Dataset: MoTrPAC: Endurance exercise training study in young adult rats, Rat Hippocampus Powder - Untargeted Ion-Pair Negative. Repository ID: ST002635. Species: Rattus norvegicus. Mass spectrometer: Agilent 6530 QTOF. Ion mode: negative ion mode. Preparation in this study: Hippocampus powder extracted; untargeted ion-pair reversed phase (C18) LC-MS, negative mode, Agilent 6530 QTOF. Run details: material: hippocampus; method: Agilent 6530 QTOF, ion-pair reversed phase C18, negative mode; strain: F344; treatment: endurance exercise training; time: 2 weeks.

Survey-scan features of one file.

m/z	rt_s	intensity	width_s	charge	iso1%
885.062	807	1.8e3	26	-	-
901.046	807	1.7e3	26	-	-
449.150	807	1.5e3	5	-	-
919.051	807	1.5e3	25	-	-
658.045	807	1.4e3	15	-	-
628.032	807	1.3e3	7	-	-
931.057	807	1.3e3	22	-	-
961.067	807	1.2e3	8	-	-
945.068	807	1.2e3	20	-	-
955.061	807	1.1e3	11	-	-
914.061	807	1.1e3	13	-	-
922.067	807	1.1e3	7	-	-
811.047	808	2.5e3	24	-	-
659.036	808	2.2e3	30	-	-
661.037	808	2.1e3	23	-	-
681.035	808	2.1e3	8	-	-
641.032	808	2.0e3	19	-	-
891.053	808	1.8e3	28	-	-
698.043	808	1.6e3	14	-	-
828.046	808	1.4e3	7	-	-
596.010	808	1.3e3	12	-	-
750.061	808	1.3e3	7	-	-
646.023	808	1.2e3	10	-	-
886.049	808	1.2e3	9	-	-
700.029	808	1.2e3	14	-	-
997.064	808	1.1e3	11	-	-
949.065	808	1.1e3	21	-	-
555.353	809	3.8e3	6	1	21
677.034	809	2.8e3	31	1	61
767.048	809	2.7e3	33	-	-
769.049	809	2.7e3	16	-	-
831.052	809	2.6e3	33	-	-
687.037	809	2.5e3	31	-	-
619.027	809	2.2e3	47	-	-
851.048	809	2.1e3	32	-	-
551.025	809	1.9e3	10	-	-
897.053	809	1.9e3	14	-	-
889.065	809	1.8e3	11	-	-
903.053	809	1.6e3	29	-	-
591.019	809	1.6e3	14	-	-
740.047	809	1.6e3	10	-	-
595.029	809	1.5e3	21	-	-
824.046	809	1.3e3	21	-	-
547.016	809	1.2e3	6	-	-
943.053	809	1.2e3	8	-	-
900.066	809	1.0e3	13	-	-
633.029	810	2.4e3	24	1	54
841.040	810	2.3e3	27	-	-
895.058	810	1.9e3	5	-	-
644.024	810	1.7e3	11	-	-
796.044	810	1.5e3	20	-	-
702.032	810	1.2e3	6	-	-
632.019	810	1.2e3	12	-	-
715.042	811	3.2e3	29	-	-
803.048	811	2.8e3	46	-	-
759.049	811	2.8e3	7	-	-
689.035	811	2.7e3	47	1	67
783.045	811	2.6e3	7	-	-
841.056	811	2.4e3	29	-	-
651.025	811	2.3e3	36	1	53
657.034	811	2.2e3	21	-	-
667.026	811	2.1e3	19	-	-
881.061	811	2.0e3	26	-	-
893.060	811	1.9e3	33	-	-
806.059	811	1.8e3	8	-	-
877.051	811	1.7e3	31	-	-
591.028	811	1.3e3	10	-	-
802.049	811	1.2e3	12	-	-
656.051	811	1.1e3	9	-	-
892.063	811	1.1e3	14	-	-
934.060	811	1.0e3	13	-	-
703.032	812	2.6e3	8	-	-
821.045	812	2.5e3	13	-	-
669.028	812	2.5e3	54	-	-
763.031	812	2.5e3	8	-	-
847.059	812	2.2e3	9	-	-
717.035	812	2.2e3	12	-	-
855.040	812	1.9e3	8	-	-
623.031	812	1.8e3	23	-	-
814.049	812	1.6e3	8	-	-
678.026	812	1.4e3	21	-	-
927.059	812	1.3e3	10	-	-
626.031	812	1.1e3	21	-	-
916.055	812	1.1e3	12	-	-
937.061	812	1.0e3	15	-	-
789.045	813	3.3e3	39	-	-
723.032	813	2.9e3	8	-	-
771.044	813	2.8e3	37	-	-
809.052	813	2.6e3	19	-	-
707.036	813	2.6e3	48	-	-
863.061	813	2.4e3	25	-	-
749.045	813	2.4e3	40	-	-
637.026	813	2.2e3	45	-	-
621.027	813	2.1e3	36	-	-
911.054	813	1.9e3	19	-	-
722.033	813	1.9e3	19	-	-
615.019	813	1.7e3	29	-	-
842.042	813	1.6e3	9	-	-
838.064	813	1.6e3	6	-	-
774.050	813	1.6e3	15	-	-
939.055	813	1.3e3	8	-	-
926.057	813	1.2e3	11	-	-
951.066	813	1.0e3	8	-	-
741.042	814	3.1e3	36	1	63
785.048	814	2.9e3	43	1	75
316.920	814	2.7e3	19	-	-
829.050	814	2.4e3	24	-	-
799.045	814	2.3e3	29	-	-
849.048	814	2.3e3	25	-	-
857.057	814	2.1e3	38	-	-
843.058	814	2.0e3	17	1	83
617.016	814	1.8e3	27	-	-
469.028	814	1.8e3	56	-	-
836.054	814	1.7e3	15	-	-
899.059	814	1.6e3	12	-	-
786.039	814	1.5e3	21	-	-
569.021	814	1.5e3	25	-	-
935.062	814	1.4e3	12	-	-
856.056	814	1.4e3	18	-	-
846.049	814	1.4e3	8	-	-
906.063	814	1.2e3	9	-	-
925.053	814	1.2e3	8	-	-
898.068	814	1.1e3	32	-	-
791.046	815	3.1e3	41	-	-
799.052	815	2.9e3	23	-	-
729.041	815	2.9e3	22	1	58
737.041	815	2.7e3	35	-	-
779.043	815	2.5e3	46	-	-
327.197	815	2.4e3	25	-	-
699.032	815	2.4e3	30	1	63
869.053	815	2.3e3	32	-	-
655.020	815	2.1e3	20	-	-
875.060	815	2.0e3	25	-	-
601.022	815	1.9e3	17	-	-
901.058	815	1.7e3	30	-	-
760.042	815	1.6e3	24	-	-
782.047	815	1.5e3	27	-	-
672.036	815	1.5e3	19	-	-
660.040	815	1.4e3	31	-	-
603.027	815	1.3e3	18	-	-
559.011	815	1.2e3	7	-	-
894.070	815	1.1e3	10	-	-
642.035	815	1.1e3	25	-	-
447.135	816	3.5e3	9	-	-
719.030	816	3.3e3	30	-	-
761.040	816	3.2e3	29	-	-
805.048	816	3.1e3	28	1	66
773.044	816	3.0e3	48	-	-
833.050	816	2.7e3	30	-	-
681.025	816	2.7e3	22	-	-
795.044	816	2.7e3	45	-	-
709.035	816	2.6e3	53	-	-
817.051	816	2.5e3	29	1	68
649.022	816	2.4e3	29	-	-
813.049	816	2.3e3	52	-	-
663.019	816	2.1e3	16	-	-
895.066	816	2.1e3	14	-	-
449.147	816	1.9e3	6	-	-
623.018	816	1.9e3	33	-	-
873.057	816	1.9e3	20	-	-
879.056	816	1.8e3	36	-	-
611.019	816	1.8e3	30	-	-
796.057	816	1.8e3	7	-	-
609.025	816	1.7e3	36	-	-
706.039	816	1.7e3	15	-	-
899.049	816	1.7e3	34	-	-
1122.998	816	1.5e3	37	-	-
670.037	816	1.4e3	13	-	-
539.011	816	1.3e3	12	-	-
852.063	816	1.2e3	30	-	-
733.034	817	3.2e3	10	-	-
739.040	817	3.0e3	43	-	-
729.034	817	2.8e3	22	1	60
801.052	817	2.8e3	17	-	-
865.055	817	2.3e3	20	-	-
859.052	817	2.2e3	39	-	-
849.060	817	2.1e3	21	-	-
752.052	817	2.0e3	27	-	-
593.026	817	1.8e3	32	-	-
696.039	817	1.8e3	25	-	-
649.028	817	1.7e3	21	-	-
716.047	817	1.7e3	8	-	-
653.035	817	1.6e3	4	-	-
888.069	817	1.5e3	34	-	-
909.063	817	1.4e3	31	-	-
595.025	817	1.4e3	11	-	-
905.069	817	1.4e3	12	-	-
597.014	817	1.2e3	4	-	-
556.997	817	1.1e3	7	-	-
727.034	818	3.5e3	48	-	-
747.038	818	2.8e3	25	-	-
763.038	818	2.8e3	26	-	-
811.053	818	2.6e3	23	-	-
675.032	818	2.6e3	27	-	-
845.053	818	2.3e3	29	-	-
867.053	818	2.1e3	14	-	-
790.051	818	1.9e3	19	-	-
627.026	818	1.9e3	46	-	-
629.020	818	1.7e3	15	-	-
832.055	818	1.7e3	6	-	-
605.024	818	1.6e3	8	-	-
688.043	818	1.5e3	23	-	-
917.053	818	1.5e3	56	1	61
913.055	818	1.4e3	9	-	-
912.066	818	1.3e3	18	-	-
907.063	818	1.2e3	21	-	-
947.061	818	1.2e3	23	-	-
926.077	818	1.1e3	17	-	-
963.059	818	1.1e3	11	-	-
936.072	818	1.0e3	11	-	-
759.040	819	3.3e3	13	1	66
445.199	819	3.1e3	5	-	-
701.034	819	2.9e3	37	-	-
697.037	819	2.7e3	43	1	54
775.048	819	2.7e3	38	1	76
677.029	819	2.6e3	18	-	-
705.043	819	2.5e3	13	-	-
671.027	819	2.4e3	17	-	-
827.048	819	2.4e3	23	1	77
861.059	819	2.3e3	21	-	-
673.027	819	2.3e3	42	-	-
665.032	819	2.2e3	46	-	-
685.035	819	2.2e3	40	1	62
838.054	819	2.0e3	19	-	-
840.060	819	1.8e3	7	-	-
824.062	819	1.6e3	13	-	-
792.041	819	1.5e3	23	-	-
923.059	819	1.5e3	38	-	-
676.048	819	1.4e3	8	-	-
878.056	819	1.3e3	21	-	-
858.071	819	1.3e3	10	-	-
545.007	819	1.3e3	16	-	-
646.032	819	1.2e3	16	-	-
941.055	819	1.2e3	10	-	-
943.068	819	1.0e3	14	-	-
745.036	820	3.0e3	40	-	-
783.050	820	2.7e3	33	-	-
815.048	820	2.6e3	48	-	-
661.030	820	2.3e3	16	1	56
825.052	820	2.3e3	21	-	-
812.046	820	1.9e3	20	-	-
814.057	820	1.9e3	12	-	-
738.049	820	1.7e3	25	-	-
680.039	820	1.6e3	26	-	-
690.038	820	1.6e3	18	-	-
911.061	820	1.3e3	8	-	-
648.035	820	1.3e3	10	-	-
567.012	820	1.3e3	26	-	-
670.026	820	1.2e3	15	-	-
632.029	820	1.1e3	12	-	-
906.079	820	1.1e3	5	-	-
749.037	821	3.1e3	19	1	51
775.040	821	3.0e3	22	-	-
735.042	821	2.9e3	29	1	53
715.034	821	2.8e3	35	1	55
359.184	821	2.7e3	7	-	-
753.045	821	2.6e3	48	-	-
835.052	821	2.4e3	36	1	66
853.051	821	2.3e3	35	1	85
444.161	821	2.1e3	5	-	-
726.043	821	2.0e3	24	-	-
798.047	821	1.9e3	24	-	-
708.046	821	1.7e3	18	-	-
871.059	821	1.7e3	20	-	-
653.024	821	1.7e3	18	-	-
860.072	821	1.5e3	7	-	-
682.036	821	1.5e3	9	-	-
381.165	821	1.3e3	6	-	-
900.054	821	1.3e3	9	-	-
650.021	821	1.2e3	19	-	-
890.057	821	1.2e3	7	-	-
985.001	821	1.2e3	15	-	-
757.041	822	3.2e3	51	-	-
787.045	822	2.9e3	34	-	-
770.050	822	2.1e3	37	-	-
703.031	822	2.1e3	18	-	-
641.031	822	2.0e3	6	-	-
762.047	822	1.9e3	34	-	-
706.049	822	1.7e3	8	-	-
864.064	822	1.7e3	15	-	-
903.068	822	1.7e3	20	-	-
800.049	822	1.5e3	5	-	-
916.076	822	1.5e3	25	-	-
862.059	822	1.4e3	21	-	-
656.043	822	1.3e3	8	-	-
599.012	822	1.3e3	9	-	-
577.013	822	1.2e3	11	-	-
362.158	823	4.1e3	7	-	-
797.046	823	3.3e3	41	1	61
713.029	823	2.6e3	30	-	-
772.046	823	2.0e3	38	-	-
659.029	823	2.0e3	12	-	-
764.042	823	1.9e3	39	-	-
810.053	823	1.9e3	32	-	-
710.041	823	1.6e3	36	-	-
682.025	823	1.6e3	26	-	-
585.016	823	1.4e3	17	-	-
605.017	823	1.3e3	11	-	-
591.024	823	1.3e3	11	-	-
886.060	823	1.3e3	29	-	-
636.026	823	1.2e3	8	-	-
430.291	823	1.2e3	6	-	-
579.016	823	1.2e3	9	-	-
402.297	823	1.1e3	31	-	-
658.037	823	1.0e3	14	-	-
765.043	824	3.0e3	41	-	-
755.042	824	2.9e3	50	-	-
821.059	824	2.6e3	16	-	-
778.042	824	2.2e3	18	-	-
794.057	824	2.1e3	30	-	-
804.053	824	2.0e3	44	-	-
826.041	824	2.0e3	20	-	-
808.055	824	2.0e3	23	-	-
720.038	824	1.9e3	40	-	-
551.028	824	1.9e3	13	-	-
874.056	824	1.8e3	44	-	-
472.002	824	1.8e3	7	-	-
714.042	824	1.7e3	17	-	-
774.052	824	1.6e3	17	-	-
625.023	824	1.6e3	20	-	-
702.055	824	1.6e3	7	-	-
666.042	824	1.4e3	7	-	-
644.027	824	1.4e3	10	-	-
891.060	824	1.3e3	14	-	-
573.007	824	1.0e3	9	-	-
793.044	825	2.9e3	41	-	-
869.065	825	2.2e3	13	-	-
728.040	825	2.1e3	35	-	-
722.046	825	2.0e3	16	-	-
820.056	825	2.0e3	39	-	-
691.028	825	2.0e3	5	-	-
746.040	825	1.8e3	14	-	-
744.045	825	1.8e3	26	-	-
633.024	825	1.8e3	17	-	-
724.045	825	1.7e3	27	-	-
822.049	825	1.7e3	24	-	-
858.053	825	1.6e3	8	-	-
668.017	825	1.5e3	20	-	-
700.027	825	1.4e3	17	-	-
896.075	825	1.4e3	11	-	-
500.252	825	1.2e3	5	-	-
939.066	825	1.2e3	13	-	-
913.068	825	1.1e3	6	-	-
957.970	825	1.1e3	6	-	-
757.525	826	2.8e3	5	-	-
824.055	826	1.9e3	13	-	-
722.040	826	1.8e3	16	-	-
694.048	826	1.4e3	7	-	-
63.994	826	1.3e3	7	-	-
918.066	826	1.1e3	20	-	-
937.073	826	1.1e3	14	-	-
905.069	826	1.1e3	8	-	-
751.037	827	3.1e3	48	-	-
741.040	827	2.8e3	22	1	60
835.568	827	2.2e3	5	1	53
657.024	827	2.0e3	10	-	-
833.058	827	2.0e3	9	-	-
866.066	827	2.0e3	33	-	-
782.057	827	2.0e3	17	-	-
847.059	827	1.9e3	19	1	86
705.031	827	1.9e3	18	-	-
782.480	827	1.9e3	5	-	-
850.060	827	1.8e3	31	-	-
860.055	827	1.8e3	10	-	-
844.061	827	1.7e3	12	-	-
732.041	827	1.7e3	16	-	-
593.022	827	1.5e3	8	-	-
676.036	827	1.5e3	7	-	-
880.061	827	1.4e3	12	-	-
925.055	827	1.3e3	14	-	-
652.026	827	1.3e3	8	-	-
703.366	827	1.2e3	5	-	-
922.069	827	1.1e3	31	-	-
525.343	828	3.9e3	8	-	-
571.853	828	3.8e3	41	-	-
731.026	828	2.4e3	16	-	-
796.496	828	2.2e3	7	1	68
780.054	828	1.9e3	17	-	-
661.022	828	1.8e3	8	-	-
567.390	828	1.4e3	5	-	-
607.016	828	1.2e3	19	-	-
660.028	828	1.1e3	8	-	-
712.413	828	1.1e3	5	-	-
745.030	829	2.2e3	14	-	-
787.054	829	2.1e3	14	-	-
781.036	829	2.0e3	16	-	-
794.050	829	2.0e3	16	-	-
663.027	829	1.8e3	20	-	-
712.036	829	1.7e3	22	-	-
876.058	829	1.7e3	18	-	-
750.051	829	1.5e3	24	-	-
858.069	829	1.4e3	6	-	-
716.048	829	1.4e3	14	-	-
878.067	829	1.3e3	13	-	-
678.036	829	1.3e3	9	-	-
554.009	829	1.2e3	57	-	-
914.079	829	1.2e3	9	-	-
928.064	829	1.1e3	15	-	-
687.019	830	2.4e3	16	-	-
834.054	830	2.3e3	43	-	-
